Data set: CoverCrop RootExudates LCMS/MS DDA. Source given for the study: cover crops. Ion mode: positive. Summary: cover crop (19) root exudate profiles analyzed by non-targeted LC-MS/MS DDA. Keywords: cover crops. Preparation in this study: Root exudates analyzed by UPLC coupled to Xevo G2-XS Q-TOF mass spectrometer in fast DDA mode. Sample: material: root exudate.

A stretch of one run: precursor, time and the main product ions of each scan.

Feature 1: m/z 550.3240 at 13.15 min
155.102: 26
251.258: 30
263.159: 27
299.314: 56
311.300: 25
313.140: 26
397.264: 100
413.474: 48
431.773: 47
440.230: 23
441.303: 74
453.784: 26
467.304: 32
477.322: 49
490.441: 29
533.290: 25

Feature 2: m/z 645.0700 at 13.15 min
129.089: 50
133.089: 45
145.076: 45
269.245: 43
280.967: 98
323.191: 48
325.067: 50
333.189: 100
355.241: 52
367.259: 57
385.183: 60
385.242: 45
409.202: 43
460.286: 43
467.300: 91
537.469: 64
547.294: 50
556.423: 45
560.293: 57
563.961: 64
564.385: 45
599.450: 62
603.416: 69
612.897: 67

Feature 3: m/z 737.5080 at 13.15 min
100.113: 5
103.079: 3
137.142: 15
152.103: 4
164.001: 3
217.188: 4
230.146: 5
238.176: 6
239.146: 4
351.109: 3
391.953: 4
409.766: 4
439.381: 4
448.352: 3
475.282: 5
482.175: 5
490.150: 4
526.283: 3
549.491: 5
562.191: 6
580.721: 5
604.698: 9
613.945: 3
665.438: 4
681.410: 5
693.254: 6
700.443: 12
702.579: 4
707.974: 6
715.461: 7
729.982: 4
737.507: 100

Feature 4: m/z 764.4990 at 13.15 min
100.081: 8
117.057: 4
210.151: 10
228.097: 4
243.252: 4
343.198: 4
376.234: 4
441.262: 5
463.342: 4
518.794: 4
532.273: 4
534.722: 4
536.419: 4
543.828: 4
553.343: 6
575.335: 5
580.312: 5
590.482: 4
598.351: 4
620.507: 5
623.464: 4
623.511: 4
631.310: 5
662.948: 4
665.407: 4
672.693: 5
705.259: 4
706.956: 4
724.417: 4
736.476: 4
751.145: 7
764.497: 100

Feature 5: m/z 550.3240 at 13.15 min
99.079: 100
123.082: 40
131.065: 28
131.072: 58
141.104: 39
157.103: 28
158.086: 58
221.228: 31
265.137: 51
274.173: 31
281.149: 28
291.696: 37
294.272: 27
313.296: 34
329.205: 30
342.228: 31
342.304: 30
353.202: 30
370.237: 57
383.111: 36
388.032: 60
389.252: 37
419.315: 81
431.258: 27
447.052: 30
463.208: 31
465.291: 37
486.398: 30
514.425: 31
532.316: 30
545.360: 27

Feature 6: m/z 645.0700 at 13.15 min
117.089: 59
141.094: 32
215.172: 48
223.105: 82
231.062: 36
293.110: 71
331.079: 41
360.222: 35
381.165: 44
459.288: 33
460.284: 29
471.281: 100
476.283: 38
477.283: 30
491.290: 36
533.372: 41
561.294: 47
562.839: 30
583.885: 76
584.640: 27
600.374: 30
605.379: 29
609.525: 30
618.271: 36
625.175: 38

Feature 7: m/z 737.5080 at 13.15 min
87.046: 13
91.056: 9
100.113: 9
102.069: 10
139.110: 9
175.135: 20
186.130: 13
187.111: 11
235.161: 11
268.159: 11
282.248: 10
285.106: 11
319.225: 16
320.242: 12
332.257: 9
349.267: 13
349.698: 10
363.210: 16
378.198: 16
389.253: 11
438.289: 9
452.304: 10
457.280: 10
458.196: 13
480.461: 14
528.406: 12
543.461: 19
545.336: 12
571.282: 11
572.316: 10
686.961: 23
691.584: 12
737.514: 100

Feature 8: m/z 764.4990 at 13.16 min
69.073: 3
101.065: 4
108.054: 2
109.103: 9
139.069: 3
184.980: 2
210.125: 2
299.262: 5
307.140: 2
333.286: 2
383.362: 3
395.160: 3
481.310: 3
537.499: 3
538.495: 2
541.339: 3
551.501: 2
554.350: 3
597.329: 5
598.321: 2
645.399: 2
649.256: 2
658.340: 2
666.482: 3
682.938: 2
725.570: 2
742.832: 3
749.688: 2
764.501: 100

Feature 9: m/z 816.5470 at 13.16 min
115.074: 1
133.075: 1
145.052: 1
153.097: 1
180.142: 1
201.134: 2
212.150: 1
281.041: 1
295.106: 2
422.354: 3
428.781: 1
434.380: 1
458.852: 1
470.335: 1
502.571: 3
505.336: 1
523.360: 1
545.435: 1
620.403: 1
650.319: 1
674.317: 1
678.890: 1
696.015: 1
703.207: 2
711.364: 1
723.439: 2
744.288: 1
764.728: 1
780.469: 1
781.229: 1
785.845: 1
791.090: 1
802.789: 2
807.020: 1
808.534: 1
816.549: 100

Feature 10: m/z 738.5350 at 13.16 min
101.119: 74
112.108: 43
133.086: 72
136.076: 59
171.098: 35
176.087: 46
193.143: 35
210.146: 46
249.083: 35
280.190: 83
281.229: 39
302.150: 61
383.162: 89
418.189: 35
430.288: 41
470.026: 80
527.326: 35
542.435: 100
596.322: 63
597.498: 52
642.449: 37
644.446: 56
686.130: 44
694.373: 44
702.260: 41
702.559: 54
721.714: 46
723.271: 91
732.462: 37

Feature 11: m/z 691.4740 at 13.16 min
81.077: 4
109.107: 4
179.120: 4
180.898: 4
217.148: 3
231.158: 3
253.162: 3
272.197: 29
274.181: 7
283.268: 4
284.265: 3
321.079: 9
342.694: 12
357.153: 3
374.103: 3
382.289: 4
429.300: 5
506.273: 3
539.289: 3
603.360: 6
606.978: 3
637.870: 3
648.434: 3
651.054: 5
655.527: 3
656.357: 3
662.924: 3
663.445: 13
679.428: 4
691.481: 100

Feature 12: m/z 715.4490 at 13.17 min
115.073: 2
116.053: 2
162.100: 4
174.137: 2
175.128: 2
181.148: 2
239.014: 2
259.063: 2
307.239: 2
427.323: 3
431.224: 2
499.519: 2
507.453: 3
530.977: 2
535.480: 2
575.511: 8
575.531: 2
617.496: 3
630.279: 2
630.903: 2
632.919: 2
655.518: 2
659.758: 3
669.421: 2
671.468: 2
679.457: 2
694.455: 2
715.448: 100

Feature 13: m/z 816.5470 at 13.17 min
226.259: 1
234.170: 1
278.699: 1
303.250: 1
331.251: 1
357.066: 1
365.107: 1
389.164: 1
405.282: 1
409.264: 1
440.115: 1
468.977: 1
478.570: 1
481.210: 2
485.959: 1
489.399: 1
497.176: 1
499.222: 1
506.363: 1
507.383: 1
518.901: 1
524.259: 1
546.434: 1
561.351: 1
595.950: 1
596.383: 1
596.411: 1
649.029: 2
655.610: 1
760.842: 3
787.954: 1
789.128: 1
799.358: 2
816.548: 100

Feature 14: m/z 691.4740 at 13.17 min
71.087: 3
260.185: 5
273.159: 3
283.838: 3
297.277: 3
361.268: 3
361.341: 3
400.763: 4
402.311: 4
435.229: 3
491.301: 5
536.328: 3
542.716: 3
550.475: 3
550.504: 4
551.498: 4
558.359: 4
571.425: 3
578.705: 5
580.447: 5
606.387: 4
609.115: 3
619.414: 3
627.332: 3
632.365: 3
664.436: 3
691.472: 100

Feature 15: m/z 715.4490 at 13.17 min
87.043: 4
108.063: 11
112.109: 3
149.098: 5
175.138: 7
177.113: 3
201.136: 6
222.262: 4
225.218: 7
247.076: 4
302.212: 4
309.190: 4
350.104: 4
365.161: 4
457.101: 3
488.044: 4
525.391: 4
573.396: 7
575.075: 5
575.504: 14
576.518: 3
608.455: 4
630.340: 4
647.304: 3
647.420: 5
656.450: 3
668.576: 4
674.672: 4
680.309: 5
699.537: 4
710.476: 5
715.452: 100

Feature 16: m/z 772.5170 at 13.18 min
79.064: 2
117.092: 1
131.075: 1
175.130: 1
186.123: 1
221.093: 1
221.232: 1
233.166: 1
247.148: 1
291.216: 1
311.200: 1
325.226: 1
415.685: 1
484.382: 1
489.207: 1
490.894: 1
494.265: 1
516.262: 1
517.294: 1
545.559: 1
615.432: 1
660.119: 1
731.565: 1
751.058: 1
772.524: 100

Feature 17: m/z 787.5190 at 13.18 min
113.969: 5
124.087: 3
151.051: 3
157.125: 3
177.133: 3
185.076: 4
191.129: 3
199.171: 3
233.173: 6
289.219: 3
348.253: 3
379.198: 4
400.295: 4
481.195: 5
570.391: 3
572.424: 3
590.731: 5
661.493: 3
663.475: 3
709.426: 3
713.556: 3
721.522: 5
728.024: 3
742.366: 3
747.423: 3
787.528: 100

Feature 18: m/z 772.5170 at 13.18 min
117.096: 1
131.069: 1
147.002: 1
233.180: 2
266.190: 1
295.113: 1
389.071: 1
534.302: 1
557.012: 1
615.737: 1
687.516: 1
736.556: 1
772.520: 100

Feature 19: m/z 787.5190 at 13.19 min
101.096: 6
170.123: 6
204.028: 5
207.213: 8
247.196: 6
250.151: 5
289.120: 5
353.239: 6
427.236: 8
431.390: 5
469.055: 5
561.385: 5
565.833: 5
604.116: 5
605.172: 5
615.322: 7
652.430: 19
706.524: 6
731.615: 9
738.977: 8
741.582: 6
743.327: 5
753.509: 5
754.492: 7
784.354: 6
787.515: 100

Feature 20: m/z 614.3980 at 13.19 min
89.059: 100
110.057: 27
114.031: 20
133.094: 24
170.125: 22
211.145: 20
215.105: 29
239.152: 28
317.202: 22
327.212: 24
335.102: 34
397.283: 24
415.263: 20
448.127: 30
449.272: 21
454.306: 41
467.080: 26
494.253: 34
508.681: 23
533.256: 25
544.260: 19
547.346: 22
571.890: 35
597.464: 23

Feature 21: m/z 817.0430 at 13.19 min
159.104: 3
211.124: 7
222.927: 2
223.141: 4
252.164: 3
333.204: 2
341.782: 3
344.035: 4
465.340: 3
491.273: 3
512.341: 5
528.241: 4
533.292: 3
541.406: 4
560.604: 3
590.172: 3
625.408: 3
629.515: 2
635.364: 3
646.395: 3
660.355: 2
661.718: 3
691.174: 4
759.004: 2
796.080: 3
813.307: 3
817.052: 100

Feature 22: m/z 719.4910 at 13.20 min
133.104: 7
166.087: 7
173.110: 8
174.096: 7
175.134: 6
186.122: 6
189.056: 7
222.154: 8
301.081: 19
301.095: 8
321.080: 9
335.210: 6
367.250: 6
386.202: 12
389.275: 8
441.309: 14
442.291: 6
442.318: 9
447.301: 6
485.383: 15
524.612: 7
586.282: 8
590.401: 12
594.926: 8
603.321: 11
633.404: 10
647.479: 6
647.502: 6
663.499: 6
678.514: 6
685.278: 6
697.864: 7
702.479: 7
708.758: 6
719.488: 100

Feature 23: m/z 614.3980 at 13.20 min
81.033: 42
117.096: 63
133.077: 35
133.093: 88
151.086: 65
157.129: 88
203.168: 40
221.144: 44
223.987: 35
241.155: 100
279.274: 46
283.280: 46
334.313: 35
337.708: 47
365.278: 49
383.298: 37
415.266: 42
422.203: 54
448.288: 33
500.889: 95
551.252: 49
551.395: 33
574.377: 37
584.450: 33

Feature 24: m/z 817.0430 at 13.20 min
170.117: 6
175.128: 5
183.132: 7
233.180: 9
310.200: 6
441.226: 5
462.349: 5
504.109: 5
516.238: 5
518.216: 6
547.274: 5
584.229: 6
648.318: 7
659.374: 5
667.071: 5
683.791: 5
743.504: 5
747.176: 5
750.173: 5
760.189: 9
774.346: 6
791.550: 6
817.043: 100

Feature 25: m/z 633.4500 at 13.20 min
109.065: 59
179.107: 44
210.159: 49
224.137: 59
224.996: 73
236.172: 44
267.157: 51
271.150: 46
293.185: 100
305.957: 54
306.045: 68
320.225: 49
338.202: 46
346.940: 59
390.750: 61
399.360: 51
430.301: 51
433.336: 49
435.202: 44
451.945: 63
553.263: 44
562.313: 51
574.531: 46
584.401: 46
606.072: 44
606.358: 88
607.364: 46
621.406: 51

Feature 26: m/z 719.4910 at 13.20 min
87.046: 16
157.056: 15
157.120: 25
166.090: 21
173.124: 16
213.063: 11
299.191: 17
301.070: 100
301.084: 65
308.211: 15
389.223: 15
389.244: 12
430.287: 18
442.310: 20
449.298: 12
459.218: 11
459.372: 13
516.241: 18
555.996: 11
578.482: 22
584.404: 13
622.484: 11
678.443: 13

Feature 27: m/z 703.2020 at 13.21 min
149.046: 21
221.087: 6
223.064: 41
224.063: 15
224.074: 8
267.003: 9
267.993: 5
281.055: 30
282.044: 5
282.056: 18
282.074: 5
283.048: 8
297.082: 14
297.094: 5
299.081: 5
341.015: 23
341.028: 34
342.015: 18
343.018: 14
355.070: 100
355.198: 5
356.067: 65
356.083: 27
357.068: 42
357.081: 13
371.103: 75
372.104: 28
372.125: 11
373.105: 28
429.088: 32
429.105: 11
430.091: 50
430.113: 5
431.089: 28
445.121: 14
446.124: 14

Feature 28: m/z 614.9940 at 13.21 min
59.043: 29
123.082: 32
131.108: 61
133.085: 35
157.127: 34
164.113: 45
206.133: 34
208.071: 31
215.169: 31
223.080: 35
247.062: 37
289.199: 31
291.229: 48
297.090: 32
314.246: 65
407.259: 39
411.023: 31
477.801: 56
515.977: 77
516.244: 45
524.300: 45
526.414: 31
531.430: 34
532.713: 76
535.351: 66
535.703: 35
545.347: 32
581.446: 34
587.396: 48
597.471: 100

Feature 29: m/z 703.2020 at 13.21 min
149.047: 6
149.053: 5
221.091: 9
223.066: 42
224.065: 11
266.997: 7
268.004: 4
281.053: 36
282.049: 16
282.065: 4
283.054: 9
297.080: 10
297.094: 4
298.087: 9
341.019: 31
342.019: 23
342.042: 3
343.021: 7
355.071: 100
356.072: 87
357.069: 31
371.104: 66
372.104: 70
373.100: 32
416.032: 4
429.090: 44
430.089: 68
430.106: 21
431.087: 30
431.107: 16
445.121: 12
445.143: 3
446.127: 21
446.148: 4
447.122: 17
504.105: 3

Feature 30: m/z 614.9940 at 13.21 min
117.091: 25
128.152: 39
133.079: 100
133.089: 99
177.121: 41
193.195: 26
215.142: 24
263.200: 29
279.091: 23
301.996: 37
315.199: 43
315.690: 32
333.227: 23
335.211: 23
478.315: 100
505.813: 76
537.119: 25
573.418: 30
573.867: 24
579.448: 23
606.967: 26

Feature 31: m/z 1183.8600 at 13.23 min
260.127: 62
311.085: 84
509.347: 62
560.288: 78
747.892: 100
805.176: 59
895.170: 62
901.655: 59
949.112: 75
978.672: 75
991.888: 91
1085.099: 94
1139.241: 59
1178.021: 56

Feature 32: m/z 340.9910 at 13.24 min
70.071: 25
71.050: 28
73.047: 22
81.073: 22
84.089: 26
86.104: 46
88.066: 32
88.077: 22
89.087: 35
102.092: 100
104.047: 20
109.098: 21
112.106: 29
114.092: 34
116.105: 47
122.103: 20
122.108: 37
123.080: 27
130.121: 35
130.156: 22
131.076: 28
137.135: 45
186.190: 54
195.125: 26
199.161: 38
200.242: 24
214.212: 28
214.228: 64
215.230: 23
243.257: 27
251.996: 26
259.157: 33
269.190: 21
270.993: 42
301.070: 60
309.192: 23

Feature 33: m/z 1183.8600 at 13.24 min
473.258: 35
655.576: 100
762.958: 25
781.650: 44
879.523: 31
1033.584: 29
1068.458: 46
1098.430: 25
1142.977: 25
1179.151: 33

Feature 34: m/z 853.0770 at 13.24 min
165.099: 2
221.156: 2
228.921: 2
347.255: 3
379.276: 2
399.320: 2
433.029: 2
433.222: 2
441.237: 2
495.208: 2
568.190: 2
608.018: 2
612.453: 2
649.447: 2
683.073: 2
687.695: 3
705.942: 2
711.162: 2
790.909: 2
812.971: 2
831.194: 2
831.240: 4
845.568: 2
853.079: 100

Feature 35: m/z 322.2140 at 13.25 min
79.050: 4
91.058: 4
95.072: 8
126.102: 4
149.129: 6
166.057: 4
172.080: 6
189.061: 14
198.122: 4
205.110: 5
209.119: 5
211.067: 5
230.191: 7
240.124: 4
243.018: 5
251.091: 5
265.012: 11
265.021: 12
265.037: 8
265.100: 4
266.016: 4
267.995: 5
279.203: 5
281.050: 100
282.057: 22
282.166: 4
304.076: 5

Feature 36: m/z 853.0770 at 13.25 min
253.281: 1
299.066: 2
334.219: 2
337.221: 1
373.106: 2
441.327: 1
483.365: 1
494.251: 1
503.103: 1
541.395: 1
567.461: 3
609.223: 1
653.323: 1
666.444: 2
685.363: 1
703.433: 2
742.351: 1
744.341: 1
755.426: 2
762.542: 3
793.500: 1
807.431: 2
807.496: 1
813.522: 2
823.543: 1
823.570: 1
825.072: 2
835.477: 3
853.075: 100

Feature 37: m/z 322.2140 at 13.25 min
55.057: 16
130.076: 9
150.985: 9
151.126: 15
176.992: 9
179.057: 9
182.092: 9
201.140: 10
202.088: 9
221.113: 10
223.146: 9
232.200: 9
235.132: 10
248.983: 11
248.995: 17
265.022: 100
265.039: 15
267.030: 30
281.050: 71
282.048: 9
282.061: 9
290.835: 31
293.177: 13

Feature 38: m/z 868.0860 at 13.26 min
116.105: 2
168.134: 10
175.131: 5
298.181: 2
326.035: 5
367.206: 4
440.224: 2
441.250: 4
474.380: 2
513.443: 3
586.057: 7
589.484: 3
683.306: 2
691.423: 3
705.512: 3
777.525: 2
801.683: 2
804.385: 2
807.559: 12
818.492: 3
826.060: 4
826.523: 4
868.085: 100

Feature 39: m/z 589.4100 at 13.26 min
99.081: 35
113.070: 76
136.124: 41
200.142: 39
253.191: 37
263.236: 44
284.262: 33
290.199: 43
305.142: 61
310.045: 37
341.034: 35
347.775: 37
359.140: 100
367.273: 48
371.249: 59
380.240: 37
381.244: 35
387.149: 57
408.069: 48
443.354: 94
472.410: 37
508.976: 43
529.437: 46
544.290: 33
554.576: 57
555.391: 80

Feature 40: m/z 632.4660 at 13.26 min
70.063: 31
99.113: 25
127.033: 30
159.145: 35
172.030: 34
173.102: 48
184.098: 56
233.148: 53
251.250: 25
274.968: 25
276.237: 39
292.192: 100
307.153: 25
348.218: 82
383.198: 25
385.974: 25
477.267: 27
489.481: 37
491.375: 70
506.336: 51
516.230: 27
516.971: 45
537.351: 27
543.467: 44
547.348: 30
547.368: 28
569.397: 27
572.424: 42
573.440: 25
598.740: 35
610.659: 32
615.486: 45
615.637: 30
